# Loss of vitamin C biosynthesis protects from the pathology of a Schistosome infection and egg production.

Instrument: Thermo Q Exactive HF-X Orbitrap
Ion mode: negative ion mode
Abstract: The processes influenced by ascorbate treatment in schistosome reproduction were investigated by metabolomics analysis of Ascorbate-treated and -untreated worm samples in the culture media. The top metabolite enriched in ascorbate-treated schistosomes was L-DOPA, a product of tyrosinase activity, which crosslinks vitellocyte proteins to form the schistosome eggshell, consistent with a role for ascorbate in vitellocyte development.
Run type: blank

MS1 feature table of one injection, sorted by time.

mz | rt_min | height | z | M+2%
94.030 | 6.16 | 8.0e4 | - | -
106.041 | 6.18 | 2.6e5 | - | -
147.030 | 6.18 | 1.1e5 | - | -
255.310 | 6.18 | 7.4e4 | - | -
119.060 | 6.20 | 9.4e4 | - | -
114.034 | 6.20 | 6.8e4 | - | -
130.090 | 6.20 | 5.6e4 | - | -
79.957 | 6.21 | 9.4e4 | - | -
166.015 | 6.21 | 5.0e4 | - | -
114.033 | 6.23 | 9.1e4 | - | -
116.048 | 6.23 | 8.3e4 | - | -
74.025 | 6.27 | 2.1e5 | - | -
151.061 | 6.27 | 9.5e4 | - | -
116.095 | 6.27 | 8.7e4 | - | -
283.257 | 6.27 | 6.1e4 | - | -
106.041 | 6.29 | 6.0e5 | - | -
196.059 | 6.29 | 9.2e4 | - | -
172.015 | 6.29 | 7.3e4 | - | -
151.051 | 6.29 | 5.1e4 | - | -
121.031 | 6.31 | 1.1e6 | - | -
121.032 | 6.31 | 3.5e5 | - | -
118.992 | 6.31 | 5.3e4 | - | -
176.826 | 6.33 | 1.5e5 | - | -
119.038 | 6.33 | 5.0e4 | - | -
83.025 | 6.35 | 4.6e5 | - | -
91.030 | 6.35 | 1.4e5 | - | -
92.011 | 6.35 | 1.3e5 | - | -
134.036 | 6.35 | 1.3e5 | - | -
275.047 | 6.35 | 1.3e5 | - | -
110.036 | 6.35 | 7.9e4 | - | -
185.994 | 6.35 | 7.8e4 | - | -
130.040 | 6.35 | 7.5e4 | - | -
118.041 | 6.35 | 7.3e4 | - | -
249.920 | 6.35 | 7.3e4 | - | -
97.041 | 6.35 | 6.7e4 | - | -
136.051 | 6.35 | 5.9e4 | - | -
317.032 | 6.35 | 5.6e4 | - | -
237.085 | 6.39 | 1.1e5 | - | -
411.057 | 6.39 | 7.5e4 | - | -
357.051 | 6.39 | 5.0e4 | - | -
